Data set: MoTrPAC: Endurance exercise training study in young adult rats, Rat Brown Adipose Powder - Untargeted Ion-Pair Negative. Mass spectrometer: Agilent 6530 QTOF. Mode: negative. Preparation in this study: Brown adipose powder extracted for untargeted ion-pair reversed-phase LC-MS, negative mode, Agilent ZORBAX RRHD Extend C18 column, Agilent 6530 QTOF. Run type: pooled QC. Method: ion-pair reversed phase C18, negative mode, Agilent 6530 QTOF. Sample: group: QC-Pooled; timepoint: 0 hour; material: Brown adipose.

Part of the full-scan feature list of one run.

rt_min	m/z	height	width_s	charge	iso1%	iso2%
17.04	613.559	4.4e3	7	1	58	-
17.04	848.531	3.9e3	30	-	-	-
17.04	674.496	3.8e3	6	1	46	-
17.04	983.817	2.6e3	9	1	71	-
17.04	895.770	2.2e3	5	1	74	-
17.04	535.221	2.2e3	8	-	-	-
17.04	529.273	2.1e3	6	-	-	-
17.06	465.175	5.8e3	9	1	24	51
17.06	1029.875	3.5e3	8	1	75	41
17.08	462.201	2.6e3	8	-	-	-
17.08	1012.861	2.6e3	13	1	75	-
17.11	615.534	4.5e3	5	1	38	-
17.11	572.313	3.1e3	9	1	59	-
17.13	593.552	5.0e3	4	1	34	-
17.13	848.524	3.6e3	9	-	-	-
17.14	619.567	2.8e3	4	-	-	-
17.14	605.406	2.2e3	8	1	59	-
17.16	977.912	8.7e3	6	1	82	43
17.16	668.404	3.3e3	6	1	54	-
17.16	1011.856	3.2e3	13	-	-	-
17.16	641.551	2.9e3	5	-	-	-
17.16	833.548	2.6e3	14	-	-	-
17.16	476.261	2.3e3	8	-	-	-
17.16	920.521	2.2e3	22	1	55	-
17.16	473.287	1.9e3	4	-	-	-
17.21	897.492	2.1e3	8	1	66	-
17.21	496.306	1.9e3	13	-	-	-
17.23	860.548	2.0e3	20	-	-	-
17.26	923.506	9.1e3	8	1	58	19
17.26	409.311	7.5e3	7	1	36	-
17.26	446.332	3.6e3	6	1	34	-
17.26	494.329	2.5e3	37	1	44	-
17.26	945.490	2.3e3	5	-	-	-
17.28	463.289	6.1e3	7	1	36	-
17.28	744.610	2.3e3	17	-	-	-
17.28	878.656	2.1e3	41	-	-	-
17.29	590.446	9.1e3	6	1	36	-
17.29	606.379	4.8e3	6	1	36	-
17.29	684.398	4.4e3	6	1	42	-
17.31	621.401	2.9e3	7	1	63	-
17.31	794.567	2.1e3	11	-	-	-
17.36	472.347	4.9e3	7	1	41	-
17.38	778.582	2.4e3	22	-	-	-
17.39	297.280	9.2e3	7	1	19	-
